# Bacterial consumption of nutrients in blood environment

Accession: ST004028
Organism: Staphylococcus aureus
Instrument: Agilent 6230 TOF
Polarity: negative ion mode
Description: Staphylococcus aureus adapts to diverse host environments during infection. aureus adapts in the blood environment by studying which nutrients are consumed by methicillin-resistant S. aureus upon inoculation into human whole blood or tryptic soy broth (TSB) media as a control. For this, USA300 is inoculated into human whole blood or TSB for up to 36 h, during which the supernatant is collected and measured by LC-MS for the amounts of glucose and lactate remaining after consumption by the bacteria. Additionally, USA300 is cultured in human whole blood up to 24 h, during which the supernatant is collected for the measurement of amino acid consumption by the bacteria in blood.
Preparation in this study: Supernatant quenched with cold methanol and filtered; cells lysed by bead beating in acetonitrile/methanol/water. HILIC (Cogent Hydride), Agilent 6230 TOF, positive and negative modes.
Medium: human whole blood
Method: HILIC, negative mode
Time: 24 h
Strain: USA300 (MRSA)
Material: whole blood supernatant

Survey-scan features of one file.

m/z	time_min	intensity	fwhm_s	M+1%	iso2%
355.202	1.36	3.6e4	5	-	-
193.814	1.36	3.4e4	7	-	-
173.008	1.37	1.4e6	7	-	-
197.806	1.37	6.7e5	7	-	-
199.803	1.37	3.5e5	7	-	-
200.096	1.37	2.3e5	5	11	68
209.029	1.37	1.1e5	12	-	-
92.927	1.37	6.7e4	13	-	-
188.983	1.37	6.5e4	5	-	-
509.289	1.37	6.3e4	4	-	-
85.029	1.37	5.8e4	7	-	-
209.958	1.37	5.6e4	9	-	-
209.806	1.37	5.3e4	5	-	-
511.304	1.37	4.9e4	4	-	-
70.945	1.37	4.8e4	6	-	-
94.924	1.37	4.2e4	13	-	-
277.138	1.37	3.5e4	4	-	-
226.011	1.39	2.8e5	4	-	-
266.739	1.39	1.9e5	4	-	-
268.737	1.39	1.8e5	4	-	-
479.115	1.39	1.0e5	5	-	-
211.010	1.39	8.9e4	5	-	-
207.012	1.39	7.8e4	6	-	-
329.150	1.39	7.2e4	4	-	-
264.740	1.39	6.5e4	4	-	-
287.994	1.39	6.1e4	4	-	-
270.736	1.39	5.5e4	4	-	-
375.120	1.39	5.2e4	4	-	-
275.019	1.39	4.3e4	5	-	-
136.939	1.39	3.4e4	19	-	-
222.788	1.41	8.3e4	6	-	-
178.829	1.41	6.2e4	4	-	-
224.786	1.41	5.3e4	6	-	-
238.982	1.41	4.8e4	9	-	-
214.781	1.42	7.2e4	5	-	-
216.779	1.42	7.2e4	5	-	-
218.777	1.42	4.1e4	5	-	-
170.832	1.44	2.7e6	4	5	81
168.835	1.44	1.7e6	4	-	-
174.827	1.44	1.0e6	4	-	-
232.832	1.44	3.0e5	4	8	73
176.826	1.44	2.9e5	4	-	-
230.835	1.44	2.6e5	4	-	-
330.809	1.44	2.1e5	4	-	-
328.812	1.44	1.6e5	4	-	-
332.807	1.44	1.5e5	4	-	-
292.833	1.44	8.4e4	4	-	-
294.829	1.44	8.2e4	4	-	-
236.827	1.44	7.8e4	4	-	-
390.813	1.44	6.2e4	4	-	-
334.805	1.44	5.8e4	4	-	-
392.810	1.44	5.5e4	4	-	-
296.827	1.44	5.3e4	4	-	-
398.864	1.44	5.2e4	4	-	-
175.828	1.44	5.2e4	4	-	-
402.859	1.44	4.4e4	4	-	-
355.053	1.46	7.9e4	10	16	-
341.037	1.46	6.6e4	10	-	-
243.059	1.46	5.3e4	16	-	-
298.023	1.46	4.6e4	8	23	-
396.002	1.46	3.5e4	11	-	-
132.946	1.47	1.7e6	10	-	-
96.969	1.47	1.2e6	26	-	-
134.943	1.47	6.2e5	12	-	-
132.867	1.47	2.2e5	9	-	-
210.913	1.47	1.2e5	16	-	-
154.928	1.47	5.5e4	9	-	-
322.001	1.47	3.6e4	5	-	-
252.904	1.47	3.5e4	7	-	-
310.998	1.47	3.5e4	8	-	-
112.936	1.49	3.0e5	5	-	-
210.961	1.49	2.1e5	18	-	-
202.997	1.49	1.5e5	7	7	39
165.052	1.49	9.7e4	4	-	-
277.031	1.49	8.1e4	9	-	-
201.029	1.49	7.9e4	3	-	-
263.993	1.51	2.2e6	4	22	7
166.017	1.51	1.6e6	4	-	-
254.069	1.51	1.4e6	4	11	-
352.046	1.51	1.1e6	4	11	-
167.021	1.51	3.6e5	8	-	-
334.045	1.51	3.5e5	4	-	-
222.967	1.51	3.1e5	5	-	-
346.080	1.51	2.7e5	3	21	-
124.989	1.51	2.4e5	3	-	-
422.097	1.51	2.2e5	5	-	-
168.017	1.51	1.0e5	3	-	-
358.045	1.51	1.0e5	4	-	-
192.956	1.51	9.5e4	4	-	-
180.033	1.51	8.7e4	4	-	-
131.070	1.51	7.1e4	5	-	-
1087.020	1.51	6.1e4	4	-	-
175.059	1.51	6.1e4	4	-	-
273.036	1.51	5.9e4	5	-	-
94.980	1.51	5.9e4	4	-	-
482.933	1.51	4.0e4	9	-	-
376.056	1.51	3.5e4	4	-	-
479.188	1.51	3.5e4	10	25	-
335.048	1.52	3.2e5	7	24	-
200.980	1.52	6.8e4	9	-	-
